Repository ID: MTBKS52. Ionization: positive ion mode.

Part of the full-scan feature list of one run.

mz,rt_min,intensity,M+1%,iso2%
653.578,17.55,2.7e1,-,-
569.600,17.55,2.3e1,-,-
601.547,17.56,3.6e1,-,-
720.706,17.56,3.2e1,-,-
521.489,17.56,3.0e1,-,-
523.502,17.56,3.0e1,-,-
728.706,17.56,2.2e1,-,-
774.788,17.56,1.5e1,-,-
558.501,17.56,2.7e1,-,-
102.090,17.56,1.8e1,-,-
483.473,17.56,1.6e1,-,-
128.146,17.57,3.7e1,-,-
112.088,17.57,2.9e1,-,-
508.484,17.57,2.6e1,-,-
738.692,17.57,1.6e1,-,-
694.684,17.58,4.0e1,-,-
744.715,17.58,2.5e1,-,-
528.554,17.58,2.2e1,-,-
136.024,17.58,2.2e1,-,-
139.124,17.59,1.1e1,-,-
718.716,17.60,3.4e1,-,-
147.986,17.60,2.5e1,-,-
652.673,17.61,4.4e1,-,-
658.617,17.61,4.4e1,-,-
586.526,17.61,3.8e1,-,-
215.128,17.61,2.2e1,-,-
102.094,17.61,1.4e1,-,-
157.085,17.61,7.1e0,-,-
141.139,17.61,3.8e1,-,-
643.594,17.61,2.9e1,-,-
145.986,17.61,2.6e1,-,-
514.530,17.61,1.7e1,-,-
673.880,17.61,1.2e1,-,-
739.699,17.62,2.2e1,-,-
634.887,17.62,2.1e1,-,-
511.505,17.62,1.4e1,-,-
841.798,17.62,1.2e1,-,-
649.636,17.63,3.9e1,-,-
559.496,17.63,3.0e1,-,-
566.899,17.63,3.0e1,-,-
741.872,17.63,1.4e1,-,-
462.862,17.63,1.1e1,-,-
599.522,17.64,3.6e1,-,-
548.518,17.64,3.6e1,-,-
469.931,17.64,2.3e1,-,-
1143.966,17.64,2.1e1,-,-
502.424,17.64,1.6e1,-,-
704.694,17.65,4.7e1,-,-
672.636,17.65,4.2e1,-,-
629.563,17.65,4.1e1,-,-
565.559,17.65,3.7e1,-,-
696.662,17.65,3.6e1,-,-
698.654,17.65,3.5e1,-,-
599.534,17.65,3.5e1,-,-
584.598,17.65,3.1e1,-,-
614.563,17.66,4.4e1,-,-
617.572,17.66,4.4e1,-,-
702.672,17.66,3.7e1,-,-
406.335,17.66,2.3e1,-,-
493.442,17.66,2.3e1,-,-
484.483,17.66,1.8e1,-,-
447.910,17.66,1.0e1,-,-
574.524,17.67,4.5e1,-,-
651.664,17.67,4.1e1,-,-
671.620,17.67,3.1e1,-,-
519.468,17.67,3.0e1,-,-
507.464,17.67,3.0e1,-,-
326.881,17.67,2.6e1,-,-
571.491,17.67,2.4e1,-,-
359.237,17.67,1.1e1,-,-
522.495,17.67,4.3e1,-,-
730.718,17.67,3.2e1,-,-
738.727,17.67,1.8e1,-,-
599.632,17.67,1.3e1,-,-
331.212,17.67,1.0e1,-,-
746.736,17.68,3.6e1,-,-
462.853,17.68,1.1e1,-,-
567.556,17.69,4.1e1,-,-
629.580,17.69,3.8e1,-,-
628.583,17.69,3.5e1,-,-
539.520,17.69,3.5e1,-,-
532.488,17.69,3.5e1,-,-
525.508,17.69,2.9e1,-,-
507.473,17.69,2.8e1,-,-
742.720,17.69,1.9e1,-,-
479.436,17.69,1.5e1,-,-
717.743,17.69,1.3e1,-,-
124.090,17.69,1.0e1,-,-
642.587,17.70,4.4e1,-,-
517.431,17.70,2.3e1,-,-
493.451,17.70,2.3e1,-,-
503.436,17.70,2.3e1,-,-
546.499,17.71,3.2e1,-,-
543.480,17.71,3.0e1,-,-
517.455,17.71,2.6e1,-,-
557.473,17.71,2.1e1,-,-
670.618,17.72,3.5e1,-,-
136.028,17.72,1.9e1,-,-
756.746,17.72,1.7e1,-,-
663.651,17.72,4.7e1,-,-
136.024,17.72,1.9e1,-,-
647.618,17.73,3.6e1,-,-
273.171,17.73,3.3e1,-,-
129.990,17.73,2.9e1,-,-
728.687,17.73,2.4e1,-,-
541.440,17.73,1.8e1,-,-
769.738,17.73,1.1e1,-,-
625.638,17.74,3.9e1,-,-
559.498,17.74,3.7e1,-,-
585.519,17.74,3.5e1,-,-
508.484,17.74,3.1e1,-,-
706.724,17.74,3.1e1,-,-
611.520,17.74,2.7e1,-,-
113.111,17.74,2.3e1,-,-
496.483,17.74,2.2e1,-,-
741.694,17.74,1.5e1,-,-
551.535,17.75,4.6e1,-,-
561.511,17.75,4.1e1,-,-
627.548,17.75,3.6e1,-,-
521.478,17.75,3.4e1,-,-
509.482,17.75,3.2e1,-,-
558.495,17.75,2.4e1,-,-
499.405,17.75,1.0e1,-,-
562.535,17.76,4.6e1,-,-
704.685,17.76,4.5e1,-,-
661.637,17.76,3.6e1,-,-
511.494,17.76,2.8e1,-,-
525.516,17.76,2.8e1,-,-
391.293,17.76,2.4e1,-,-
480.461,17.76,2.3e1,-,-
740.704,17.76,2.2e1,-,-
626.540,17.76,2.0e1,-,-
173.084,17.76,9.0e0,-,-
553.549,17.77,4.5e1,-,-
629.559,17.77,4.2e1,-,-
645.609,17.77,4.1e1,-,-
506.471,17.77,2.8e1,-,-
217.106,17.77,2.1e1,-,-
339.345,17.77,1.5e1,-,-
401.940,17.77,1.4e1,-,-
547.495,17.77,4.3e1,-,-
688.680,17.77,3.5e1,-,-
657.606,17.77,2.9e1,-,-
586.534,17.77,2.9e1,-,-
679.707,17.77,2.7e1,-,-
477.421,17.77,2.0e1,-,-
1055.914,17.77,1.7e1,-,-
750.711,17.77,1.6e1,-,-
572.504,17.78,3.6e1,-,-
625.545,17.78,2.5e1,-,-
573.515,17.79,3.0e1,-,-
462.828,17.81,4.7e1,-,-
178.993,17.82,3.1e1,-,-
475.724,17.83,2.6e1,-,-
215.893,17.83,2.0e1,-,-
391.798,17.83,3.9e1,-,-
224.992,17.83,2.9e1,-,-
124.959,17.83,2.5e1,-,-
505.680,17.83,1.3e1,-,-
358.814,17.84,4.5e1,-,-
479.720,17.85,2.3e1,-,-
363.783,17.85,1.7e1,-,-
163.993,17.86,2.2e1,-,-
520.720,17.87,3.0e1,-,-
126.968,17.87,2.5e1,-,-
240.885,17.87,1.7e1,-,-
443.752,17.87,1.5e1,-,-
313.819,17.88,4.5e1,-,-
396.739,17.88,2.3e1,-,-
348.797,17.88,1.8e1,-,-
102.012,17.88,1.2e1,-,-
113.014,17.88,1.1e1,-,-
341.816,17.88,4.2e1,-,-
425.766,17.88,3.8e1,-,-
253.912,17.88,3.7e1,-,-
446.722,17.88,2.5e1,-,-
546.654,17.88,1.9e1,-,-
534.629,17.88,1.7e1,-,-
450.727,17.88,1.1e1,-,-
174.963,17.89,3.9e1,-,-
175.961,17.90,1.7e1,-,-
377.789,17.90,1.4e1,-,-
156.970,17.91,4.3e1,-,-
294.870,17.91,2.0e1,-,-
376.801,17.91,1.4e1,-,-
299.904,17.92,3.2e1,-,-
176.970,17.92,1.8e1,-,-
451.791,17.93,2.1e1,-,-
359.810,17.93,1.4e1,-,-
100.010,17.93,1.0e1,-,-
145.933,17.94,3.8e1,-,-
301.901,17.94,2.7e1,-,-
109.021,17.94,1.6e1,-,-
375.803,17.94,1.6e1,-,-
321.892,17.94,1.6e1,-,-
566.716,17.94,1.4e1,-,-
332.877,17.94,6.5e0,-,-
137.989,17.94,3.2e1,-,-
127.970,17.94,1.7e1,-,-
255.865,17.94,6.1e0,-,-
